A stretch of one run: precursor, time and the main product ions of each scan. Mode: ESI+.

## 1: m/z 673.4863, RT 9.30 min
strong (>30%): 369.351 370.355 371.359
medium (5-30%): 303.232 304.235 368.339 638.617
weak (<5%): 135.117 147.117 148.120 149.132 161.132 162.136 175.148 243.211 244.214 305.240 367.337

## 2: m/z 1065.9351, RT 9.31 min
strong (>30%): 391.284 640.626
medium (5-30%): 149.023 279.160 675.664 1065.937
weak (<5%): 167.033 261.148 360.353 401.193 408.310 658.636 1005.748 1048.876

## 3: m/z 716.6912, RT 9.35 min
strong (>30%): 716.693
medium (5-30%): 59.063 317.212 369.354 381.352 383.365 699.579
weak (<5%): 88.113 135.118 161.148 175.150 189.162 215.177 217.197 257.224 287.271 297.264 313.279 319.230 367.335 370.347 370.358 371.359 395.370 397.388 601.513 698.675 699.552

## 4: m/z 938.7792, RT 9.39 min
strong (>30%): 577.517 903.739 938.773
medium (5-30%): 309.221 575.500 621.485 647.501 921.745
weak (<5%): 291.210 339.288 601.517 603.532

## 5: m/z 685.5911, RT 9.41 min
strong (>30%): 383.367 685.582
medium (5-30%): 303.232 381.351 650.592
weak (<5%): 135.116 147.118 161.133 203.178 243.210 273.255 317.208 369.350 370.355 371.362 372.364

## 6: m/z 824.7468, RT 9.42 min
strong (>30%): 806.735 824.743
medium (5-30%): 264.270 502.498 764.561
weak (<5%): 369.349 520.505 633.636 806.570

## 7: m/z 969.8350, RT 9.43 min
strong (>30%): 969.824
medium (5-30%): 184.073 934.784
weak (<5%): 311.231 603.528 604.552 605.543 606.548 625.513 650.515 651.524 652.527 685.543 685.570 687.485

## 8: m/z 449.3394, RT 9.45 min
strong (>30%): 59.063 449.339
weak (<5%): 204.133

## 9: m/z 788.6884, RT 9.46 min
strong (>30%): 788.684
medium (5-30%): 102.128
weak (<5%): 184.072 185.074 489.387 491.406 493.426 515.410 521.453 543.444 575.492 599.496 601.514 603.530 753.656 771.647 786.119 786.154

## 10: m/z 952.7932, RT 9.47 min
strong (>30%): 591.531 917.754 952.780
medium (5-30%): 617.543 635.504 647.498 653.485 935.754
weak (<5%): 309.222 577.510 589.515 601.517 603.532 615.532 621.483 637.487 653.526 655.519 661.522 665.502 679.484 881.752 905.633 916.706 917.826 934.836 935.689 944.740

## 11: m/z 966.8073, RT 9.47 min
strong (>30%): 931.772 966.806
medium (5-30%): 603.532 604.535 605.540 629.548 649.517
weak (<5%): 311.236 577.518 601.514 647.503 651.531 675.535

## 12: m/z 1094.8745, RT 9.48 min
strong (>30%): 319.228 369.348 687.568 1094.871
medium (5-30%): 704.600
weak (<5%): 301.213 391.283 432.233

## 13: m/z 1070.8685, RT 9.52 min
strong (>30%): 295.227 369.352 663.569 1070.861
medium (5-30%): 277.216 680.594

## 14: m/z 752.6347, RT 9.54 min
strong (>30%): 88.113 623.502 679.563 735.626
medium (5-30%): 59.062 89.116 353.212 369.353 397.382 409.276 567.442
weak (<5%): 241.086 255.139 297.148 511.381 529.450 750.235

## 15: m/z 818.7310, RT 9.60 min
strong (>30%): 818.724
medium (5-30%): 102.128 184.070
weak (<5%): 88.114 184.082 185.078 189.157 219.174 220.176 303.223 369.352 578.524 760.581 783.735 783.810 800.585

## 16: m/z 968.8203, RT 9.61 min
strong (>30%): 933.787 968.820
medium (5-30%): 603.534 605.547 606.549 607.559 651.532
weak (<5%): 631.561 649.514 653.541 677.546

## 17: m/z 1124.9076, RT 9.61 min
strong (>30%): 1124.902
medium (5-30%): 575.502 613.479 745.593 832.666 869.714
weak (<5%): 166.098 397.381 491.375 559.392 561.410 587.459 589.487 603.465 605.477 615.494 629.485 631.484 699.598 734.623 755.612 827.644 851.709 865.681 867.699 977.727 1033.798 1107.900

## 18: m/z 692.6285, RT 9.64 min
strong (>30%): 397.383 529.461 692.623
medium (5-30%): 161.095 203.106 276.176 369.349 398.395 473.402 545.457 546.461 675.606 675.692
weak (<5%): 88.114 147.117 189.162 203.118 203.177 217.158 219.100 243.207 275.166 279.248 370.358 371.365 395.370 515.430 675.564

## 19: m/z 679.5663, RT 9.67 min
strong (>30%): 241.084 297.148 353.209 567.437 623.502
medium (5-30%): 199.075 255.139 369.344 384.364 511.385 662.697
weak (<5%): 277.207 279.136 296.200 385.377 397.346 662.640 662.673

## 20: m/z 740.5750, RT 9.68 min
strong (>30%): 369.351 740.575
medium (5-30%): 495.434 694.559
weak (<5%): 161.134 233.225 243.211 247.244 259.242 481.430 509.450 523.455 723.540 723.564

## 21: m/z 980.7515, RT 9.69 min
strong (>30%): 963.723 980.750
medium (5-30%): 291.231 655.487
weak (<5%): 945.785

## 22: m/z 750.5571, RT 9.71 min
strong (>30%): 750.552
medium (5-30%): 88.114 369.351 370.354 371.360 471.387 527.446 673.581 677.545 715.655 733.607
weak (<5%): 59.063 161.132 288.276 339.287 351.196 360.184 407.253 451.408 453.430 483.468 621.481 715.691 732.700 732.726 733.521 733.732 748.222

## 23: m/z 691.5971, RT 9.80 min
strong (>30%): 397.382 691.597
medium (5-30%): 277.220 295.228 369.352 370.355
weak (<5%): 147.119 161.132 179.145 201.159 217.192 221.150 243.209 257.227 285.258 299.266 301.269 315.303 321.240 323.255 370.341 371.369 413.255 674.695

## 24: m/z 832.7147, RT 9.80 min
strong (>30%): 832.726
medium (5-30%): 369.353 534.458 535.459 561.485 649.518 815.680
weak (<5%): 88.116 102.129 161.131 184.073 367.327 447.353 534.440 547.464 560.480 575.500 599.503 601.538 671.553 737.454 773.515 773.533 774.616 797.697 815.552 815.715 830.067

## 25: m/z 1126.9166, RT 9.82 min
strong (>30%): 1126.919
medium (5-30%): 577.517 589.480 615.494 747.610 871.734
weak (<5%): 166.099 222.161 277.214 313.273 467.372 491.373 493.389 505.389 531.402 535.401 561.412 605.475 631.488 737.650 811.651 834.677 853.724 869.723 887.728 979.762 1035.822 1109.759

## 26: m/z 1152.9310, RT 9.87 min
strong (>30%): 1152.928
medium (5-30%): 603.528 615.494 631.490 773.621 897.752
weak (<5%): 166.098 222.158 277.212 339.284 491.370 493.387 531.397 561.410 573.404 587.493 613.480 629.472 779.588 813.663 860.697 879.748 913.740 927.765 1061.821 1087.789 1117.844 1135.878

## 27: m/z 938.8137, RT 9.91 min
strong (>30%): 938.805
medium (5-30%): 88.113 764.553
weak (<5%): 339.290 369.351 396.208 398.262 414.221 575.495 577.511 579.532 601.505 601.534 603.518 603.551 625.523 627.528 665.514 764.592 878.505 889.706 903.730 920.698 920.833 921.714 921.738 923.674 923.716

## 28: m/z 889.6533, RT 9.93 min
strong (>30%): 88.113 576.506 577.518 578.523 604.538 872.741
medium (5-30%): 89.117 574.472 575.503 575.522 601.523 602.516 617.513 788.599 854.716 854.746 876.669 886.768
weak (<5%): 369.349

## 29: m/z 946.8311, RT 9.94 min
strong (>30%): 599.500 600.503 601.507 648.506 649.506 911.798 929.737
medium (5-30%): 624.508 633.576 647.499 647.557 869.716
weak (<5%): 311.238 312.242 337.271 369.355 603.526 625.499 625.521 629.544 650.523 893.785 929.808

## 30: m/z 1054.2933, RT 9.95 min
strong (>30%): 1054.293
medium (5-30%): 184.073 281.049 355.069 429.091 503.106
weak (<5%): 185.078 221.084 267.000 295.102 299.063 324.994 341.018 369.124 415.034 415.051 577.122 646.640 796.681 797.655 797.701 799.179 948.867 986.821 1037.243 1037.292 1050.882

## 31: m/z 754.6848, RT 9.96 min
strong (>30%): 754.689
medium (5-30%): 88.114 369.345 467.408 481.425 495.444 509.451 537.482 551.498 719.673
weak (<5%): 141.127 239.239 271.239 370.347 370.394 383.367 453.385 453.411 523.462 523.482 537.457 537.502 551.518 565.519 565.539 579.537 579.570 737.645

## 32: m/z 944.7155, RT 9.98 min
strong (>30%): 599.503 623.503 647.502 927.742
medium (5-30%): 337.275 625.517 645.484 649.517 909.784
weak (<5%): 269.227 293.226 311.237 339.290 369.352 370.355 597.487 601.518 607.566 617.515 621.485 645.539 941.737

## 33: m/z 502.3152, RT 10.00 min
strong (>30%): 88.114 502.317
medium (5-30%): 369.351 372.757 485.338

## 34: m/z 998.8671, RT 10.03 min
strong (>30%): 963.829 998.861
medium (5-30%): 597.485 981.817
weak (<5%): 369.352 601.511 681.577 685.608 687.624 701.610 879.747 921.771 945.826 995.606

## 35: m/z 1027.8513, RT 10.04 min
strong (>30%): 184.072 661.462 770.678 992.842 1024.587
medium (5-30%): 102.130 185.077 369.366 370.351 370.370 371.362 743.555 771.618 967.671 992.872 1010.811

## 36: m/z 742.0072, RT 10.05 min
strong (>30%): 742.002
medium (5-30%): 577.851 659.928
weak (<5%): 576.839

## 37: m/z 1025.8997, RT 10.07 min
strong (>30%): 184.072 369.350 370.353 990.847
medium (5-30%): 317.209 335.214 336.222 622.449 686.617 769.654 878.748 906.763 990.785 990.910
weak (<5%): 288.278 685.559 686.564

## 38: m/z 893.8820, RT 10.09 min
strong (>30%): 549.485 858.700 875.699
medium (5-30%): 323.099 337.281 573.484 575.384 575.505 576.380 577.521 578.517 580.538 592.494 593.516 597.484 619.510 619.541 620.526 621.482 623.483 649.528 828.661 846.678 858.742 876.709 876.747 876.790 877.720

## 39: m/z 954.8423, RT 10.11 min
strong (>30%): 954.839
medium (5-30%): 102.129 369.349
weak (<5%): 60.085 88.114 100.112 295.225 650.596 663.564 663.600 919.814 937.747 937.803

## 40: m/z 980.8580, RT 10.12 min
strong (>30%): 980.852
medium (5-30%): 102.129 963.721
weak (<5%): 88.114 291.230 369.348 369.377 370.350 599.497 601.502 655.490 655.517 794.714 903.735 945.772 945.816 945.864 963.818

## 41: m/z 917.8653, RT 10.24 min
strong (>30%): 88.113
medium (5-30%): 89.117 613.604 637.421 661.429
weak (<5%): 264.266 265.270 575.508 604.545 606.548 612.603 914.880

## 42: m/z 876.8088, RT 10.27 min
strong (>30%): 576.502 577.507 578.507 579.514 601.508 602.510 603.513 859.747
medium (5-30%): 575.496 580.527 581.528 600.508 841.748
weak (<5%): 264.236 574.488 604.523 605.528 873.983

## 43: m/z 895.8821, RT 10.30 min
strong (>30%): 551.505 573.486
medium (5-30%): 88.115 313.284 549.490 573.463 575.496 575.514 576.498 577.522 578.384 591.819 621.464 623.491 623.510 808.578 830.678 848.639 860.680 860.733 878.719 878.792
weak (<5%): 313.260

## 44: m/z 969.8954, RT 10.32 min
strong (>30%): 88.114
medium (5-30%): 89.116

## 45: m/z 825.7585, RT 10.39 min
strong (>30%): 825.760
medium (5-30%): 524.474 525.475 526.478 550.485 551.491 552.496 553.507 554.510 579.526 580.523
weak (<5%): 523.469 549.484 550.719 550.764 578.519 808.726 823.091

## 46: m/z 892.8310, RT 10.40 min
strong (>30%): 892.821
medium (5-30%): 88.113
weak (<5%): 59.063 323.100 575.370 575.501 576.503 577.516 579.525 589.516 599.512 601.506 827.653 845.667 857.692 857.718 857.761 874.872 875.696 875.721

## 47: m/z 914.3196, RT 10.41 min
strong (>30%): 609.864 610.871 914.323
medium (5-30%): 611.877 612.882 613.890
weak (<5%): 608.857 614.890

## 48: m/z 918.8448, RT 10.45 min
strong (>30%): 613.889 614.894
medium (5-30%): 612.883 918.847
weak (<5%): 88.114 615.896

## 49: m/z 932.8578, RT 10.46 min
strong (>30%): 932.857
medium (5-30%): 102.129
weak (<5%): 74.098 88.114 577.509 603.531 623.502 625.511 650.636 914.900 915.749 929.860

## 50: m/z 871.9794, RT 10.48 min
strong (>30%): 575.509 599.506 600.513 615.501 784.578 853.711 853.880 854.605
medium (5-30%): 183.146 184.070 243.211 551.492 551.513 576.507 618.633

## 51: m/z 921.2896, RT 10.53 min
strong (>30%): 615.895 921.294
medium (5-30%): 88.113 614.890 616.897
weak (<5%): 102.129 577.524 613.887 633.857 664.649 907.729

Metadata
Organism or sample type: Rattus norvegicus
Study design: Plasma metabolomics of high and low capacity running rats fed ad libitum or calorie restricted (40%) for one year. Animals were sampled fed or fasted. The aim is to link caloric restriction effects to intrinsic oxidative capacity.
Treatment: caloric restriction 40%
Material: plasma
Genotype: low capacity runner
Feeding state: Fed
Time: 52 weeks of diet
Method: reversed phase LC-QTOF
Study: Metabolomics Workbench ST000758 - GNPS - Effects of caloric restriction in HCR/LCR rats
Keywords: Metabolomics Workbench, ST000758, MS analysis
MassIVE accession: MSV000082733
